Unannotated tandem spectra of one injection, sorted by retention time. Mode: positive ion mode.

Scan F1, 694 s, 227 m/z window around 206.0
53.0390 | 6;
55.0546 | 23;
59.0607 | 9;
65.0388 | 10;
67.0545 | 8;
79.0591 | 9;
81.0774 | 8;
83.0932 | 9;
91.0595 | 16;
93.0742 | 5;
95.0536 | 11;
95.0900 | 5;
100.0792 | 14;
100.1156 | 100;
101.1179 | 6;
105.0712 | 7;
115.0544 | 7;
183.0919 | 10

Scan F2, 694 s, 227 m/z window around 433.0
55.0546 | 100;
59.0607 | 7;
82.0727 | 13;
83.0568 | 11;
83.0932 | 29;
98.1000 | 5;
100.0792 | 13;
100.1156 | 91;
101.1179 | 6;
111.0442 | 16;
182.1543 | 20;
209.1652 | 6;
210.1491 | 27;
213.1783 | 6;
227.1756 | 14;
242.1753 | 6;
337.2123 | 6;
343.3071 | 12

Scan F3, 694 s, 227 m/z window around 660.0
55.0546 | 10;
83.0931 | 14;
100.0792 | 6;
100.1156 | 100;
101.1179 | 7;
110.0602 | 4;
111.0442 | 12;
112.0758 | 4;
128.0707 | 12;
139.0867 | 8;
140.0708 | 6;
182.1542 | 49;
183.1576 | 6;
209.1651 | 22;
210.1491 | 32;
211.1527 | 4;
226.1916 | 6;
543.3885 | 5

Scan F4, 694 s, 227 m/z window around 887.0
80.9554 | 24;
87.0502 | 58;
89.0660 | 81;
91.0596 | 32;
96.9253 | 42;
100.1157 | 56;
112.8960 | 62;
114.8932 | 27;
128.9538 | 51;
133.0862 | 20;
149.0601 | 19;
164.9210 | 58;
182.1545 | 21;
209.1653 | 71;
210.1494 | 100;
679.5128 | 22;
792.5973 | 23;
874.5382 | 32

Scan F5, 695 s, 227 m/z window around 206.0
53.0390 | 6;
55.0546 | 20;
59.0607 | 9;
65.0388 | 8;
67.0544 | 8;
79.0591 | 9;
81.0773 | 8;
83.0931 | 10;
91.0595 | 16;
95.0536 | 11;
95.0900 | 6;
100.0792 | 17;
100.1156 | 100;
101.1179 | 7;
105.0712 | 7;
107.0869 | 6;
115.0544 | 6;
183.0920 | 8

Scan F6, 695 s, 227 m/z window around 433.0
55.0546 | 100;
56.0579 | 5;
59.0607 | 6;
82.0727 | 12;
83.0567 | 11;
83.0931 | 28;
98.0999 | 6;
100.0792 | 11;
100.1156 | 90;
110.0602 | 5;
111.0442 | 14;
182.1542 | 20;
210.1491 | 24;
213.1781 | 6;
227.1756 | 12;
337.2122 | 6;
343.3069 | 11;
369.2389 | 5

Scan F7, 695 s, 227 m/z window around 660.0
55.0546 | 12;
83.0931 | 14;
100.0792 | 6;
100.1156 | 100;
101.1178 | 7;
110.0602 | 4;
111.0442 | 13;
112.0758 | 4;
128.0707 | 12;
139.0867 | 7;
140.0708 | 6;
182.1542 | 49;
183.1575 | 6;
209.1651 | 21;
210.1490 | 33;
211.1526 | 4;
226.1915 | 6;
543.3885 | 5

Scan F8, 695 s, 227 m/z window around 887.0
80.9554 | 26;
87.0502 | 53;
89.0659 | 75;
91.0596 | 33;
96.9253 | 42;
100.1157 | 57;
112.8959 | 69;
114.8932 | 29;
128.9537 | 52;
133.0862 | 22;
144.9278 | 21;
149.0601 | 20;
164.9210 | 56;
209.1653 | 67;
210.1493 | 100;
679.5123 | 20;
793.0983 | 23;
874.5386 | 37

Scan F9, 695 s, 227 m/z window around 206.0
53.0390 | 6;
55.0546 | 22;
59.0607 | 9;
65.0388 | 9;
67.0544 | 8;
72.0445 | 6;
79.0591 | 9;
81.0773 | 9;
83.0932 | 10;
91.0595 | 16;
95.0536 | 11;
95.0900 | 6;
100.0792 | 15;
100.1156 | 100;
101.1179 | 7;
105.0712 | 7;
115.0544 | 7;
183.0920 | 8

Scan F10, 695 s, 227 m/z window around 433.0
55.0546 | 100;
59.0607 | 5;
67.0545 | 6;
82.0727 | 13;
83.0568 | 10;
83.0932 | 30;
98.0999 | 6;
100.0792 | 12;
100.1156 | 94;
101.1179 | 6;
110.0603 | 6;
111.0442 | 16;
182.1543 | 20;
209.1652 | 6;
210.1491 | 27;
213.1783 | 7;
227.1756 | 12;
343.3072 | 12

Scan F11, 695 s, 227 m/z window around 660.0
55.0546 | 11;
83.0932 | 15;
100.0792 | 6;
100.1156 | 100;
101.1179 | 7;
110.0602 | 4;
111.0442 | 12;
112.0758 | 4;
128.0708 | 12;
139.0868 | 8;
140.0708 | 6;
182.1542 | 49;
183.1577 | 6;
209.1651 | 21;
210.1491 | 34;
211.1527 | 5;
226.1916 | 6;
543.3886 | 6

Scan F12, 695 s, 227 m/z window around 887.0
80.9554 | 26;
87.0502 | 56;
89.0660 | 82;
91.0596 | 29;
96.9254 | 45;
100.1157 | 62;
112.8960 | 80;
114.8933 | 29;
128.9538 | 49;
133.0862 | 22;
149.0601 | 22;
164.9210 | 65;
180.8950 | 23;
182.1545 | 23;
209.1654 | 71;
210.1494 | 100;
792.5984 | 23;
874.5398 | 36

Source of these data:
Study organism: Air samples (PM2.5)
Acquired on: Q Exactive HF-X
Preparation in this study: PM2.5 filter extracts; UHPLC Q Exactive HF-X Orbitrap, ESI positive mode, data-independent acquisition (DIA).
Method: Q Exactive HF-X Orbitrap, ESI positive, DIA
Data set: MCOH LC-Orbitrap HRMS ESI+ POC Dataset
